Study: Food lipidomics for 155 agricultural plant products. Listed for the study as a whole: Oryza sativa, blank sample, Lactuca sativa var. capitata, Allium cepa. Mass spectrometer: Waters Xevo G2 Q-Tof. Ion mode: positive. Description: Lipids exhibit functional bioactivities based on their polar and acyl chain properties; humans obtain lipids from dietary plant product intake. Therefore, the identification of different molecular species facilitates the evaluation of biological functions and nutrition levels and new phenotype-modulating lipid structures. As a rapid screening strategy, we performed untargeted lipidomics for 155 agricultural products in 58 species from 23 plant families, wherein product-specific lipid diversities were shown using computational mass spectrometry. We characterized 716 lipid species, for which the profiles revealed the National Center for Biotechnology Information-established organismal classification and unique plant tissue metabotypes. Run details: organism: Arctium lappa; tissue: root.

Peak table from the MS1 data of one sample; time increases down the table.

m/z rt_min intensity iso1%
780.547 6.54 5.0e2 66
713.505 6.54 3.7e2 -
893.541 6.54 3.0e2 -
710.463 6.55 2.9e2 -
814.658 6.55 5.0e2 -
897.723 6.55 3.2e2 -
768.660 6.55 3.1e2 -
190.961 6.55 8.1e2 -
784.577 6.55 4.5e2 -
171.144 6.55 3.4e2 -
782.564 6.56 8.2e2 -
118.084 6.56 3.6e2 -
882.721 6.56 2.9e2 -
715.528 6.56 2.8e2 -
871.601 6.56 4.5e2 -
871.702 6.57 8.1e2 -
780.564 6.57 4.4e2 -
758.563 6.58 9.5e2 -
885.725 6.58 7.5e2 -
697.479 6.58 5.1e2 29
188.958 6.58 8.8e2 -
715.498 6.58 5.4e2 -
279.157 6.58 4.9e2 -
167.037 6.58 4.0e2 -
696.694 6.58 3.1e2 -
868.720 6.59 3.8e2 -
129.105 6.59 3.5e2 -
910.747 6.59 7.9e2 -
872.601 6.59 6.3e2 -
759.565 6.59 6.1e2 -
893.705 6.59 3.5e2 -
896.683 6.59 3.6e2 -
716.517 6.60 4.5e2 -
872.691 6.60 3.5e2 -
1462.949 6.60 8.7e2 -
715.509 6.60 6.0e2 -
712.469 6.60 5.5e2 -
720.649 6.60 5.3e2 -
886.720 6.60 4.1e2 -
721.632 6.60 3.2e2 -
535.498 6.61 8.4e2 -
695.475 6.61 4.3e2 -
856.673 6.61 5.8e2 -
1445.937 6.61 3.3e2 -
409.387 6.62 5.5e2 -
860.723 6.62 4.8e2 -
868.679 6.62 4.6e2 57
910.766 6.62 4.6e2 -
149.928 6.62 8.9e2 -
688.487 6.62 5.7e2 -
658.609 6.62 4.6e2 -
241.200 6.62 4.4e2 -
778.540 6.62 3.7e2 -
896.700 6.62 4.2e2 -
241.204 6.62 3.7e2 -
1462.992 6.63 5.4e2 -
685.599 6.63 4.2e2 -
575.508 6.63 4.2e2 -
861.738 6.63 4.0e2 -
781.564 6.63 3.8e2 -
868.700 6.63 3.4e2 -
712.483 6.64 8.9e2 -
717.431 6.64 4.1e2 -
689.486 6.64 3.1e2 -
709.624 6.64 3.1e2 -
167.037 6.64 2.8e2 -
783.579 6.64 5.0e2 -
597.488 6.64 3.0e2 -
170.132 6.65 8.9e2 -
715.520 6.65 7.6e2 -
708.695 6.65 4.5e2 -
759.575 6.65 4.3e2 -
911.769 6.65 4.2e2 -
888.757 6.65 4.0e2 -
685.584 6.65 3.1e2 -
575.495 6.65 5.2e2 -
695.449 6.65 4.7e2 -
710.621 6.65 3.9e2 -
765.493 6.65 3.1e2 -
912.745 6.66 2.8e2 -
691.510 6.66 6.3e2 -
183.145 6.66 3.2e2 -
118.090 6.66 2.7e2 -
716.521 6.66 7.1e2 -
886.716 6.66 5.2e2 -
708.681 6.66 2.9e2 -
338.343 6.67 3.8e2 -
1463.989 6.67 7.2e2 -
910.747 6.68 8.1e2 -
690.497 6.68 7.7e2 -
697.482 6.68 3.6e2 -
749.627 6.68 3.9e2 -
873.583 6.68 2.7e2 -
885.724 6.69 7.4e2 -
691.502 6.69 7.2e2 -
646.615 6.69 5.4e2 47
167.033 6.69 3.1e2 -
871.703 6.69 4.4e2 -
888.729 6.69 3.5e2 -
697.471 6.69 3.1e2 -
535.522 6.69 3.6e2 -
129.104 6.69 3.5e2 -
758.569 6.70 7.8e2 -
716.534 6.70 4.1e2 -
673.476 6.70 3.6e2 -
169.135 6.71 4.6e2 -
171.146 6.71 3.8e2 -
882.694 6.71 3.6e2 -
695.459 6.71 3.4e2 66
1462.972 6.71 8.3e2 106
535.504 6.71 7.8e2 -
759.583 6.71 4.1e2 -
207.150 6.71 3.9e2 -
689.498 6.71 3.8e2 -
756.559 6.71 3.7e2 -
715.506 6.72 6.7e2 -
392.291 6.72 3.5e2 -
183.146 6.72 3.4e2 -
780.543 6.73 8.9e2 -
870.705 6.73 7.0e2 -
691.504 6.73 3.7e2 -
697.490 6.73 3.1e2 -
870.676 6.74 8.9e2 -
871.693 6.74 5.1e2 -
868.680 6.74 3.2e2 -
536.519 6.74 3.2e2 -
151.122 6.74 2.8e2 -
128.106 6.75 3.4e2 -
713.478 6.75 3.0e2 -
715.516 6.75 5.4e2 -
870.690 6.76 7.8e2 -
392.297 6.76 3.5e2 -
575.506 6.76 3.0e2 -
759.561 6.76 4.7e2 -
910.758 6.76 4.6e2 -
279.160 6.76 4.0e2 -
429.382 6.76 3.8e2 -
128.110 6.76 3.0e2 -
190.960 6.77 9.0e2 -
118.088 6.77 4.0e2 -
711.643 6.77 3.4e2 -
673.488 6.77 3.1e2 -
882.709 6.77 3.0e2 -
765.524 6.77 2.7e2 -
872.634 6.77 3.4e2 -
886.650 6.77 3.1e2 -
114.093 6.77 3.6e2 -
713.506 6.77 3.4e2 -
155.114 6.77 3.3e2 -
893.548 6.77 2.9e2 -
1462.971 6.78 7.2e2 -
111.090 6.78 3.5e2 -
338.344 6.78 5.0e2 -
575.485 6.78 4.6e2 -
575.523 6.78 4.2e2 -
857.678 6.78 4.0e2 -
781.567 6.78 3.7e2 -
872.566 6.79 5.9e2 -
125.108 6.79 5.2e2 -
885.703 6.79 4.4e2 -
1053.850 6.79 2.8e2 -
714.668 6.79 5.6e2 -
1463.947 6.79 4.4e2 -
782.547 6.79 3.1e2 -
171.149 6.79 3.0e2 -
114.089 6.79 2.9e2 -
207.161 6.79 2.8e2 -
1052.831 6.80 8.7e2 -
147.930 6.80 8.5e2 -
170.129 6.80 7.9e2 -
713.656 6.80 3.1e2 -
691.504 6.80 6.0e2 -
884.711 6.81 9.3e2 -
149.930 6.81 7.9e2 -
782.573 6.81 7.7e2 -
910.742 6.81 6.4e2 -
1052.852 6.81 5.3e2 -
1467.959 6.81 3.2e2 -
719.458 6.81 3.0e2 -
710.477 6.81 2.7e2 -
780.549 6.81 5.3e2 -
1053.836 6.81 5.1e2 -
575.501 6.81 5.0e2 -
673.483 6.81 3.7e2 -
125.102 6.81 4.0e2 -
716.511 6.82 5.7e2 -
885.719 6.82 5.6e2 -
535.508 6.82 4.3e2 -
758.568 6.82 8.6e2 -
241.201 6.82 6.3e2 -
982.806 6.82 3.5e2 -
700.658 6.82 3.5e2 -
129.063 6.82 3.0e2 -
698.482 6.82 2.8e2 -
781.539 6.82 2.7e2 -
1462.939 6.83 3.3e2 -
409.381 6.83 6.5e2 -
183.150 6.83 4.3e2 -
279.161 6.83 3.7e2 -
720.464 6.83 3.1e2 -
715.511 6.84 5.7e2 -
949.286 6.84 2.7e2 -
719.472 6.84 6.5e2 -
1463.988 6.84 5.7e2 -
982.777 6.84 5.1e2 36
118.085 6.84 2.7e2 -
575.487 6.84 2.7e2 -
1464.975 6.85 8.2e2 -
1466.983 6.85 4.3e2 -
873.632 6.85 3.7e2 -
279.158 6.85 3.7e2 -
128.110 6.85 3.6e2 -
759.583 6.85 3.3e2 -
710.637 6.85 3.1e2 -
712.509 6.85 8.9e2 -
713.475 6.85 7.2e2 -
688.484 6.85 6.4e2 -
661.624 6.86 8.4e2 16
870.687 6.86 6.9e2 -
783.567 6.86 3.7e2 -
171.154 6.86 3.3e2 -
409.386 6.86 7.2e2 -
169.135 6.86 6.7e2 -
1034.828 6.86 3.7e2 -
701.656 6.86 3.5e2 -
690.517 6.87 9.0e2 50
1466.021 6.87 6.5e2 -
170.128 6.87 6.2e2 -
710.473 6.87 4.4e2 -
872.573 6.87 3.2e2 -
893.536 6.87 2.7e2 -
702.674 6.87 4.9e2 -
155.118 6.87 3.3e2 -
783.588 6.87 3.0e2 -
338.341 6.88 4.0e2 -
149.029 6.88 3.9e2 -
782.564 6.88 5.9e2 -
882.696 6.88 4.0e2 -
756.556 6.89 4.3e2 -
190.958 6.89 7.6e2 -
784.578 6.89 3.0e2 -
1469.939 6.89 2.8e2 -
149.025 6.90 8.4e2 -
870.700 6.90 4.1e2 -
717.453 6.90 2.7e2 -
873.642 6.90 2.7e2 -
870.647 6.91 2.7e2 -
1464.993 6.91 9.4e2 -
167.037 6.91 3.3e2 -
409.381 6.91 4.2e2 -
906.263 6.92 4.1e2 -
873.561 6.92 3.6e2 -
782.596 6.92 3.5e2 -
279.159 6.92 4.0e2 -
1466.001 6.93 9.4e2 -
873.580 6.93 4.2e2 -
1450.014 6.93 3.5e2 -
689.478 6.93 3.1e2 -
697.483 6.93 2.8e2 -
716.505 6.93 3.8e2 -
756.544 6.94 5.0e2 -
171.147 6.94 4.6e2 -
169.130 6.94 4.5e2 -
759.572 6.94 3.7e2 -
125.107 6.94 3.3e2 -
1462.978 6.94 5.1e2 -
392.283 6.94 3.9e2 -
536.439 6.94 3.7e2 -
279.164 6.94 2.8e2 -
758.578 6.94 6.5e2 -
912.776 6.94 4.2e2 -
871.722 6.95 3.2e2 -
713.497 6.95 4.9e2 -
169.133 6.95 4.4e2 -
129.102 6.95 4.1e2 -
886.735 6.95 3.3e2 -
693.445 6.95 2.8e2 -
1466.994 6.96 3.9e2 -
395.371 6.96 3.4e2 -
241.204 6.96 3.1e2 -
392.298 6.96 2.7e2 -
871.570 6.96 7.9e2 -
877.725 6.97 3.1e2 -
876.697 6.97 6.4e2 -
397.385 6.97 5.9e2 -
391.299 6.97 5.3e2 -
846.284 6.97 3.9e2 -
716.500 6.97 3.6e2 -
149.025 6.97 8.5e2 -
913.766 6.97 3.7e2 -
756.539 6.97 2.9e2 -
129.107 6.97 2.7e2 -
758.568 6.98 6.7e2 -
876.743 6.98 5.0e2 -
848.301 6.98 4.4e2 -
877.710 6.98 2.9e2 -
674.585 6.99 7.9e2 -
688.492 6.99 5.7e2 -
715.525 6.99 4.7e2 -
673.469 6.99 4.4e2 -
750.671 6.99 5.6e2 -
114.092 6.99 3.5e2 -
674.619 6.99 3.2e2 -
128.110 6.99 3.1e2 -
846.300 7.00 7.4e2 -
722.650 7.00 5.4e2 -
118.086 7.00 3.7e2 -
183.151 7.00 3.6e2 -
783.551 7.00 4.6e2 -
781.543 7.00 6.0e2 -
673.603 7.00 5.8e2 -
715.498 7.00 5.6e2 -
716.524 7.00 4.8e2 -
712.505 7.01 4.9e2 66
847.309 7.01 4.9e2 -
536.431 7.01 4.4e2 -
395.362 7.01 4.3e2 -
756.565 7.01 4.0e2 -
801.750 7.01 3.0e2 -
149.021 7.01 6.1e2 -
167.035 7.01 4.6e2 -
1463.006 7.01 3.0e2 -
724.680 7.01 2.9e2 -
1465.981 7.02 8.5e2 -
118.088 7.03 3.4e2 -
780.537 7.03 3.1e2 -
749.634 7.03 5.5e2 -
748.643 7.03 4.9e2 -
716.509 7.03 4.8e2 -
392.291 7.03 4.0e2 -
151.125 7.03 3.3e2 -
1467.034 7.04 3.9e2 -
759.582 7.04 3.2e2 -
722.662 7.04 5.2e2 -
855.533 7.04 4.8e2 -
688.485 7.04 3.9e2 -
781.552 7.04 2.9e2 -
207.157 7.04 2.7e2 -
691.512 7.04 6.2e2 49
857.516 7.04 3.9e2 -
717.466 7.05 3.5e2 -
167.039 7.05 3.2e2 -
575.490 7.05 3.2e2 -
129.104 7.05 3.0e2 -
295.230 7.05 7.5e2 -
872.601 7.05 6.1e2 -
703.602 7.05 5.2e2 -
397.389 7.05 3.3e2 -
383.367 7.05 3.2e2 -
714.658 7.05 2.8e2 -
279.159 7.05 2.8e2 -
884.732 7.06 4.5e2 -
766.660 7.06 4.3e2 -
563.541 7.06 3.7e2 -
797.627 7.06 3.2e2 -
1010.845 7.06 2.9e2 -
712.490 7.06 9.1e2 -
338.342 7.06 5.1e2 -
1010.820 7.06 4.1e2 -
783.582 7.06 4.0e2 -
872.625 7.06 3.5e2 -
715.521 7.07 5.4e2 -
673.475 7.07 3.0e2 -
1465.033 7.08 4.1e2 -
717.449 7.08 4.0e2 -
697.461 7.09 3.8e2 -
826.654 7.09 3.6e2 -
818.602 7.10 7.8e2 -
842.697 7.10 7.1e2 -
929.726 7.10 6.2e2 -
868.690 7.10 4.7e2 -
780.551 7.10 4.6e2 -
536.436 7.10 4.5e2 33
1468.031 7.10 3.9e2 -
759.572 7.10 3.7e2 -
840.693 7.11 8.5e2 -
884.696 7.11 8.0e2 21
1464.969 7.11 6.5e2 -
826.678 7.11 5.3e2 -
942.742 7.11 4.9e2 -
183.150 7.11 3.6e2 -
870.706 7.11 3.4e2 -
869.677 7.11 2.8e2 -
1467.003 7.12 8.1e2 -
858.553 7.12 7.9e2 -
129.107 7.12 4.2e2 -
893.535 7.12 3.2e2 -
797.653 7.13 5.7e2 -
716.525 7.13 4.8e2 -
713.476 7.13 3.4e2 -
715.509 7.14 7.7e2 -
904.722 7.14 6.0e2 -
749.609 7.14 5.6e2 -
872.569 7.14 4.7e2 -
692.516 7.14 3.0e2 -
1020.824 7.16 6.7e2 75
912.660 7.16 5.6e2 -
808.692 7.16 5.2e2 -
904.741 7.17 6.8e2 68
1467.016 7.17 5.1e2 -
